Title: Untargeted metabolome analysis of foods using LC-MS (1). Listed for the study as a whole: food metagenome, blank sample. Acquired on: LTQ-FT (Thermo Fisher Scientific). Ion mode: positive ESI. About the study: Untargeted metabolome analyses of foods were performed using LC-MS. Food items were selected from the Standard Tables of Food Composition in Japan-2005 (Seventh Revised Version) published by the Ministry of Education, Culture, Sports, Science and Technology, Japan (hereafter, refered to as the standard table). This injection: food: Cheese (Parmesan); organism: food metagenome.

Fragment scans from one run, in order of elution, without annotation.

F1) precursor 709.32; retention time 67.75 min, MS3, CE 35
productMz = [362.884, 448.106, 458.502, 487.260, 526.605, 595.424, 624.409, 628.774, 647.487, 649.709, 658.071, 659.515, 667.467, 668.878, 678.764, 683.919, 690.701, 691.808, 692.790, 694.439, 696.646]
intensity = [8, 8, 17, 6, 23, 14, 15, 43, 10, 8, 10, 15, 12, 12, 8, 8, 67, 43, 100, 47, 68]

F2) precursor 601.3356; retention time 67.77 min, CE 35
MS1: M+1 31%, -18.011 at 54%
productMz = [166.829, 177.152, 249.176, 260.329, 304.324, 319.003, 423.065, 424.439, 425.508, 426.336, 429.491, 438.197, 453.762, 455.397, 471.130, 472.437, 482.706, 494.232, 503.212, 514.391, 517.235, 517.862, 527.455, 537.772, 540.556, 545.515, 551.444, 561.141, 561.749, 565.066, 565.849, 569.647, 574.699, 576.353, 582.860, 592.418]
intensity = [35, 35, 19, 11, 11, 15, 54, 21, 11, 30, 49, 15, 15, 8, 9, 20, 9, 30, 18, 8, 20, 19, 25, 18, 10, 27, 11, 22, 13, 25, 28, 16, 42, 100, 20, 7]

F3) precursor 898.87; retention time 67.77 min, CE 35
productMz = [606.835, 710.904, 746.755, 751.658, 758.844, 760.063, 769.214, 770.517, 793.905, 808.473, 809.589, 810.658, 811.659, 812.697, 814.591, 815.775, 821.670, 830.839, 832.994, 834.979, 835.867, 836.849, 843.215, 855.432, 859.786, 861.899, 863.266, 864.643, 865.509, 869.186, 874.824, 876.528, 881.238, 882.785, 885.168, 886.661]
intensity = [15, 10, 9, 10, 20, 12, 19, 22, 12, 19, 12, 100, 13, 12, 10, 18, 10, 25, 11, 19, 16, 12, 16, 24, 15, 26, 22, 31, 17, 32, 64, 26, 38, 54, 13, 14]

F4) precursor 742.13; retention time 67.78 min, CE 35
productMz = [405.951, 530.787, 550.626, 583.544, 595.239, 611.953, 635.385, 647.948, 665.092, 674.329, 678.939, 682.162, 683.125, 687.834, 692.658, 697.732, 699.531, 700.356, 705.080, 708.263, 710.993, 711.712, 713.280, 714.489, 715.174, 715.880, 719.907, 720.667, 721.821, 724.837, 726.820, 729.558, 731.123, 732.086, 732.832, 737.109]
intensity = [11, 13, 10, 10, 9, 16, 12, 13, 8, 16, 10, 9, 9, 14, 22, 8, 21, 10, 8, 9, 23, 9, 38, 17, 14, 11, 29, 13, 20, 9, 30, 39, 100, 52, 38, 7]

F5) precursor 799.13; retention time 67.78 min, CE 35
productMz = [405.953, 550.620, 579.052, 607.036, 630.356, 634.520, 635.584, 663.835, 667.500, 688.049, 703.659, 706.413, 707.353, 716.873, 739.308, 740.691, 742.661, 744.148, 750.796, 757.954, 759.666, 760.510, 761.740, 763.582, 769.397, 771.374, 775.153, 777.629, 779.024, 779.749, 781.046, 781.876, 783.893, 784.890, 788.472, 790.445]
intensity = [15, 12, 13, 9, 14, 14, 10, 13, 23, 9, 10, 10, 12, 12, 21, 18, 22, 20, 12, 10, 18, 14, 14, 30, 32, 26, 27, 13, 40, 23, 100, 17, 29, 39, 17, 11]

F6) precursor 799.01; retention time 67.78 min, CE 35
productMz = [405.969, 634.028, 665.184, 667.574, 701.610, 707.696, 713.503, 730.017, 731.714, 734.387, 739.324, 740.083, 742.911, 744.624, 745.571, 752.611, 761.182, 762.253, 764.054, 768.704, 769.898, 771.073, 772.478, 775.240, 777.876, 779.070, 779.895, 781.107, 781.948, 783.609, 784.579, 785.425, 786.701, 787.620, 788.825, 789.684]
intensity = [51, 18, 24, 33, 45, 19, 35, 19, 28, 37, 60, 22, 27, 23, 33, 19, 24, 24, 18, 37, 34, 60, 33, 40, 43, 100, 38, 63, 52, 58, 50, 96, 30, 50, 51, 31]

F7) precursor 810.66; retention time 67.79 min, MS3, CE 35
productMz = [239.460, 261.180, 360.212, 474.522, 516.582, 517.564, 535.230, 563.299, 591.485, 651.440, 662.819, 680.572, 697.607, 698.454, 776.389, 793.526, 794.544]
intensity = [28, 17, 45, 23, 70, 32, 11, 100, 8, 92, 26, 15, 72, 21, 41, 32, 29]

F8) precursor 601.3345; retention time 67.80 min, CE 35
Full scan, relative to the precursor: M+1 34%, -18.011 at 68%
productMz = [225.117, 244.220, 277.128, 376.998, 390.189, 400.966, 405.836, 465.517, 466.442, 472.654, 485.463, 486.831, 491.315, 493.361, 496.769, 503.717, 504.497, 505.426, 509.422, 510.768, 519.659, 527.127, 538.623, 548.268, 551.589, 562.436, 564.023, 565.474, 579.549, 582.447, 583.394, 585.195, 586.335, 589.613, 591.035, 592.875]
intensity = [10, 28, 8, 6, 10, 11, 17, 20, 19, 5, 17, 14, 15, 28, 9, 17, 5, 6, 8, 5, 12, 6, 11, 34, 25, 35, 9, 9, 16, 11, 79, 8, 20, 73, 16, 100]

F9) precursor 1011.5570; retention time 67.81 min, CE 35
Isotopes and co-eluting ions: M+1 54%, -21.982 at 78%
productMz = [495.424, 751.696, 808.813, 852.584, 880.601, 893.472, 898.627, 899.501, 912.323, 943.596, 969.112, 999.194]
intensity = [3, 3, 3, 10, 3, 2, 100, 2, 2, 2, 2, 2]

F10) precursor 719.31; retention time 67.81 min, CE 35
productMz = [405.904, 695.901, 705.200, 707.304, 708.147, 709.229, 710.045]
intensity = [11, 9, 23, 85, 14, 100, 9]

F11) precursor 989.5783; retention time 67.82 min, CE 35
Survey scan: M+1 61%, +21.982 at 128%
productMz = [473.394, 500.401, 562.034, 640.477, 718.560, 750.760, 815.612, 834.630, 835.872, 857.521, 926.197, 928.049, 943.741, 958.968, 961.782, 962.823, 971.961, 972.899]
intensity = [53, 21, 17, 13, 9, 9, 22, 29, 50, 13, 100, 83, 14, 70, 52, 31, 11, 8]

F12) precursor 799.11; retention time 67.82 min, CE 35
productMz = [268.334, 406.104, 550.490, 578.086, 587.506, 600.488, 605.483, 643.434, 648.129, 654.098, 655.581, 667.532, 668.585, 682.503, 688.799, 692.865, 701.655, 702.691, 713.727, 717.375, 737.057, 739.443, 746.404, 755.580, 760.109, 763.691, 769.130, 770.995, 771.748, 774.505, 776.738, 778.654, 781.807, 783.763, 785.189, 788.550]
intensity = [12, 28, 15, 18, 16, 15, 12, 21, 18, 12, 14, 17, 13, 20, 36, 12, 28, 17, 14, 16, 16, 15, 19, 30, 24, 13, 100, 35, 29, 27, 13, 32, 37, 36, 30, 20]

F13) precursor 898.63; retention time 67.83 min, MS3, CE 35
productMz = [481.397, 511.392, 539.319, 580.226, 654.466, 679.280, 705.624, 751.526, 836.465, 880.567]
intensity = [7, 9, 4, 2, 5, 2, 2, 100, 2, 2]

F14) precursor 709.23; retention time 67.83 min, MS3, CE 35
productMz = [421.900, 522.014, 529.951, 587.605, 620.842, 658.898, 660.669, 674.224, 690.198, 691.739, 696.784, 698.515]
intensity = [37, 63, 43, 20, 50, 60, 18, 16, 5, 85, 100, 41]

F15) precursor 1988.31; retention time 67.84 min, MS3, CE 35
productMz = [1074.401, 1712.919, 1801.678, 1852.496, 1855.480, 1880.270, 1886.241, 1888.603, 1891.415, 1901.958, 1905.013, 1911.992, 1916.074, 1921.148, 1925.143, 1934.081, 1936.128, 1939.308, 1940.369, 1944.021, 1945.358, 1946.582, 1952.031, 1954.318, 1958.071, 1961.421, 1962.059, 1965.305, 1968.658, 1970.597, 1976.320, 1976.950, 1978.559, 1980.354, 1985.322, 1986.153]
intensity = [2, 2, 3, 3, 12, 100, 20, 5, 20, 6, 2, 4, 4, 3, 2, 6, 5, 13, 5, 3, 4, 3, 7, 50, 4, 21, 12, 64, 12, 8, 13, 3, 8, 38, 28, 7]

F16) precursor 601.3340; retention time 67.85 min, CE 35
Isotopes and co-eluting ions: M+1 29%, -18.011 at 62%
productMz = [222.079, 310.374, 322.802, 323.970, 379.417, 415.472, 421.324, 425.125, 463.285, 465.284, 471.281, 475.230, 497.225, 499.441, 513.231, 518.346, 541.950, 543.606, 547.420, 555.152, 557.390, 565.419, 578.739, 583.393, 587.599]
intensity = [17, 14, 11, 43, 16, 12, 10, 35, 8, 50, 17, 30, 25, 15, 24, 37, 100, 18, 18, 20, 67, 12, 63, 78, 31]

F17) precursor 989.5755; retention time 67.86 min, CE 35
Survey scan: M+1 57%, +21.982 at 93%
productMz = [446.488, 453.299, 473.516, 474.546, 572.418, 711.627, 718.591, 736.461, 812.430, 834.337, 843.524, 848.550, 852.773, 855.524, 861.456, 868.255, 870.937, 876.895, 889.688, 891.244, 895.539, 900.571, 907.790, 909.200, 925.671, 933.888, 937.660, 943.737, 950.751, 960.400, 965.224, 966.782, 971.117, 973.355, 975.157, 976.871]
intensity = [9, 8, 40, 14, 11, 76, 20, 22, 25, 26, 15, 16, 32, 9, 23, 9, 28, 8, 11, 10, 16, 39, 45, 33, 10, 17, 19, 20, 46, 34, 69, 13, 11, 68, 100, 75]

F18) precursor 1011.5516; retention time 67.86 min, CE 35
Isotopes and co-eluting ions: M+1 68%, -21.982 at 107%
productMz = [495.374, 594.587, 751.495, 852.561, 880.605, 898.596, 899.526]
intensity = [3, 2, 4, 9, 3, 100, 2]

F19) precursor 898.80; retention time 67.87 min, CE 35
productMz = [616.802, 667.794, 701.464, 739.683, 751.658, 752.739, 759.195, 770.045, 783.616, 786.619, 792.785, 793.883, 806.714, 810.557, 811.647, 821.306, 832.102, 835.158, 844.604, 848.572, 855.426, 858.475, 860.186, 863.163, 864.762, 868.886, 869.551, 871.591, 874.419, 876.813, 878.715, 880.807, 881.595, 882.816, 884.815, 885.908]
intensity = [15, 18, 15, 21, 26, 21, 17, 38, 15, 18, 17, 17, 29, 100, 31, 21, 15, 35, 20, 29, 16, 22, 17, 16, 30, 21, 34, 22, 58, 15, 75, 54, 65, 32, 30, 24]

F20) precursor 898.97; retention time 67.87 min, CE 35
productMz = [653.732, 667.986, 688.559, 693.044, 701.966, 710.626, 748.621, 749.953, 752.852, 766.347, 769.004, 770.213, 777.966, 795.519, 798.198, 803.147, 803.947, 810.563, 811.652, 812.560, 820.912, 827.676, 832.982, 835.222, 836.110, 843.352, 862.098, 864.597, 869.379, 870.118, 875.103, 877.118, 880.961, 882.926, 887.856, 888.626]
intensity = [13, 15, 15, 13, 11, 14, 14, 15, 23, 22, 27, 24, 35, 15, 20, 45, 15, 100, 40, 12, 24, 49, 12, 19, 12, 21, 45, 76, 24, 23, 45, 57, 28, 25, 23, 27]

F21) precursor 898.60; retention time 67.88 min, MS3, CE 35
productMz = [412.210, 481.381, 511.318, 539.253, 580.374, 654.680, 751.591, 836.548]
intensity = [3, 7, 3, 4, 2, 4, 100, 4]

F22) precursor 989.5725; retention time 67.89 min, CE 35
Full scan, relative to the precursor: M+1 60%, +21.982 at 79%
productMz = [464.529, 469.289, 473.230, 597.876, 624.313, 671.298, 677.410, 703.863, 732.001, 738.467, 782.299, 850.448, 873.302, 874.918, 890.789, 916.646, 929.548, 965.717, 972.623, 979.896]
intensity = [13, 30, 20, 5, 16, 18, 24, 7, 54, 15, 18, 13, 9, 57, 45, 36, 78, 100, 21, 26]

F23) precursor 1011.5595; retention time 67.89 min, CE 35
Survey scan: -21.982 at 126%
productMz = [495.324, 594.583, 751.501, 852.687, 880.778, 898.597, 899.717]
intensity = [3, 3, 4, 10, 2, 100, 2]

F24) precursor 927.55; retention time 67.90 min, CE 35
productMz = [462.129, 550.562, 596.816, 643.131, 663.398, 732.639, 745.826, 777.596, 798.537, 808.089, 808.915, 810.550, 811.588, 814.548, 818.855, 821.212, 840.808, 847.884, 852.643, 857.530, 858.302, 861.004, 867.809, 871.482, 874.577, 879.224, 880.480, 883.263, 884.211, 892.459, 894.934, 898.960, 903.301, 908.178, 909.350, 914.208]
intensity = [9, 9, 9, 13, 11, 9, 10, 32, 11, 10, 31, 67, 17, 22, 47, 10, 10, 33, 29, 21, 9, 17, 17, 11, 22, 32, 100, 13, 9, 14, 10, 41, 76, 35, 15, 48]

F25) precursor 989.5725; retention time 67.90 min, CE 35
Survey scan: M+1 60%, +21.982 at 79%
productMz = [517.549, 714.699, 718.728, 758.558, 776.445, 791.590, 813.875, 843.926, 896.924, 911.779, 927.920, 939.645, 967.633, 970.966, 972.579, 974.864, 975.649]
intensity = [12, 10, 15, 40, 9, 11, 7, 12, 28, 3, 8, 86, 85, 88, 24, 100, 10]

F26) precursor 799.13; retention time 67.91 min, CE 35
productMz = [550.477, 588.002, 600.878, 623.356, 647.926, 667.692, 678.886, 690.977, 696.380, 701.495, 707.768, 713.505, 730.542, 739.860, 742.847, 745.577, 752.949, 753.902, 759.986, 761.840, 763.283, 767.423, 768.787, 770.791, 771.601, 773.015, 775.989, 779.081, 780.005, 780.626, 781.669, 783.123, 785.174, 786.435, 788.195, 790.089]
intensity = [35, 33, 26, 26, 25, 37, 40, 32, 23, 23, 24, 23, 28, 62, 23, 51, 24, 33, 39, 40, 58, 36, 26, 84, 86, 29, 25, 100, 50, 39, 71, 65, 54, 66, 46, 24]

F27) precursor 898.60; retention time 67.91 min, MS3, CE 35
productMz = [481.370, 511.327, 539.523, 580.424, 654.509, 655.440, 679.565, 751.005, 751.645, 826.680, 836.820, 854.655, 880.765]
intensity = [9, 10, 3, 3, 6, 2, 2, 4, 100, 3, 2, 3, 3]

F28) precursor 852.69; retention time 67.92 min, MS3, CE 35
productMz = [412.454, 435.401, 461.227, 495.241, 511.490, 512.576, 534.544, 633.464, 636.273, 668.401, 705.875, 780.589, 790.821, 808.695]
intensity = [18, 6, 5, 3, 100, 2, 27, 20, 3, 2, 2, 13, 12, 5]

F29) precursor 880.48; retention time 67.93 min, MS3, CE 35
productMz = [254.566, 671.871]
intensity = [3, 100]

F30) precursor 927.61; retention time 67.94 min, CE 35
productMz = [672.236, 779.131, 790.383, 795.078, 805.366, 809.919, 810.641, 811.626, 813.321, 815.372, 818.779, 832.998, 848.623, 856.251, 857.327, 859.883, 860.965, 878.793, 880.211, 881.206, 882.890, 886.817, 887.538, 888.330, 892.315, 895.881, 897.318, 898.889, 902.874, 907.699, 908.705, 910.224, 911.218, 912.635, 913.805, 916.943]
intensity = [12, 17, 14, 10, 12, 13, 28, 28, 24, 13, 34, 22, 24, 13, 18, 21, 11, 17, 39, 91, 18, 58, 17, 18, 12, 22, 20, 11, 57, 28, 100, 17, 36, 10, 24, 18]

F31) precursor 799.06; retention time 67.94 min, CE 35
productMz = [406.040, 572.212, 600.725, 629.996, 633.056, 639.468, 643.714, 658.763, 667.780, 696.291, 697.654, 713.602, 719.626, 732.482, 734.343, 735.890, 739.441, 740.531, 753.705, 755.798, 760.347, 761.782, 765.168, 765.967, 768.700, 769.663, 771.665, 777.541, 778.804, 780.128, 781.249, 783.855, 785.606, 786.571, 787.196, 788.064]
intensity = [73, 25, 24, 38, 35, 24, 44, 36, 22, 32, 36, 50, 27, 48, 54, 34, 86, 23, 31, 34, 29, 32, 66, 94, 36, 100, 86, 70, 52, 77, 87, 55, 40, 31, 37, 72]

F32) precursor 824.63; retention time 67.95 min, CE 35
productMz = [405.891, 406.898, 482.660, 551.580, 652.813, 668.514, 683.091, 690.735, 692.439, 700.693, 713.454, 719.815, 734.788, 737.214, 755.916, 759.127, 773.000, 776.680, 778.821, 779.737, 780.621, 786.330, 791.486, 792.214, 794.336, 797.089, 797.863, 799.914, 800.755, 807.878, 809.457, 810.588, 811.544, 812.924, 813.647, 814.839]
intensity = [21, 9, 11, 13, 15, 14, 11, 10, 33, 9, 14, 10, 13, 10, 38, 22, 18, 14, 37, 32, 25, 12, 25, 16, 38, 10, 10, 71, 24, 34, 15, 100, 47, 48, 27, 11]

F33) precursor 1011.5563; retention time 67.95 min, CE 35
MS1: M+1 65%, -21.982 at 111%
productMz = [495.401, 594.445, 693.398, 751.631, 752.495, 852.591, 853.620, 880.552, 898.616, 899.589, 900.540, 999.394]
intensity = [4, 4, 2, 4, 3, 9, 9, 3, 100, 93, 2, 4]

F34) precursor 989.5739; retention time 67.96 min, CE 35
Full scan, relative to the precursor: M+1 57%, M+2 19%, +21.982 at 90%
productMz = [473.305, 518.785, 618.397, 622.533, 666.475, 667.932, 704.304, 718.473, 719.625, 770.609, 793.607, 810.367, 825.276, 834.352, 847.588, 849.462, 858.753, 861.093, 861.925, 862.753, 897.116, 941.625, 950.184, 950.972, 966.609, 972.345, 976.923]
intensity = [8, 20, 45, 9, 33, 11, 34, 7, 10, 13, 4, 20, 37, 8, 6, 6, 17, 17, 44, 36, 78, 5, 48, 45, 77, 60, 100]

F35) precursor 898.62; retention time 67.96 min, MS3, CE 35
productMz = [481.366, 511.434, 581.568, 654.476, 679.559, 751.502, 752.629, 826.748, 836.632]
intensity = [8, 8, 7, 7, 3, 100, 58, 2, 5]

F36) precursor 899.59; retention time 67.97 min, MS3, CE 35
productMz = [334.425, 481.564, 482.470, 511.308, 512.358, 539.609, 540.437, 655.625, 680.507, 751.720, 752.590, 827.841, 837.646, 855.514, 881.673]
intensity = [2, 4, 4, 3, 6, 4, 3, 7, 4, 35, 100, 4, 4, 3, 4]

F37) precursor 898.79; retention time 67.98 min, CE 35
productMz = [701.508, 751.782, 756.461, 767.100, 770.345, 775.821, 778.476, 804.346, 805.320, 810.646, 811.572, 820.565, 830.605, 834.199, 835.584, 836.853, 843.488, 846.215, 848.220, 854.416, 857.945, 860.661, 862.183, 864.102, 865.149, 868.264, 869.165, 874.604, 876.485, 878.340, 879.028, 880.459, 881.513, 882.830, 884.445, 887.131]
intensity = [15, 25, 16, 19, 23, 19, 18, 13, 18, 95, 28, 14, 39, 25, 37, 15, 15, 24, 23, 16, 24, 23, 41, 19, 41, 18, 36, 69, 14, 17, 15, 22, 29, 100, 18, 27]

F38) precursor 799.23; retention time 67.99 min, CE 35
productMz = [405.828, 406.434, 498.821, 550.395, 558.391, 610.688, 632.911, 643.460, 663.442, 668.045, 670.977, 696.045, 699.029, 701.564, 710.313, 713.745, 739.220, 740.147, 745.688, 755.967, 759.489, 765.627, 766.654, 769.518, 775.770, 776.499, 777.752, 779.024, 780.952, 782.070, 783.623, 784.597, 785.382, 786.641, 788.248, 789.536]
intensity = [37, 16, 16, 18, 18, 15, 17, 22, 14, 37, 45, 30, 25, 16, 47, 28, 25, 16, 45, 37, 18, 55, 33, 19, 93, 38, 27, 82, 57, 39, 56, 14, 38, 37, 100, 59]

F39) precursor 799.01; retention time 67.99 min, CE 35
productMz = [513.096, 550.520, 572.464, 597.138, 600.648, 626.644, 653.970, 658.928, 678.585, 695.583, 701.292, 702.876, 713.313, 723.289, 726.471, 729.529, 730.653, 740.812, 748.652, 750.849, 757.792, 759.166, 762.212, 763.667, 765.435, 766.911, 769.886, 771.484, 772.110, 773.130, 777.167, 778.237, 778.959, 779.867, 780.652, 785.129]
intensity = [12, 13, 23, 24, 13, 14, 14, 19, 11, 27, 34, 11, 34, 12, 9, 11, 16, 67, 10, 9, 14, 64, 36, 44, 84, 44, 10, 100, 15, 15, 63, 14, 57, 47, 57, 11]

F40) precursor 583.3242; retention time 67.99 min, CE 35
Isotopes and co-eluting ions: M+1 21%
productMz = [341.354, 406.023, 449.266, 451.546, 516.611, 521.563, 535.632, 565.317, 566.898, 567.804]
intensity = [39, 3, 4, 2, 3, 3, 8, 100, 4, 10]
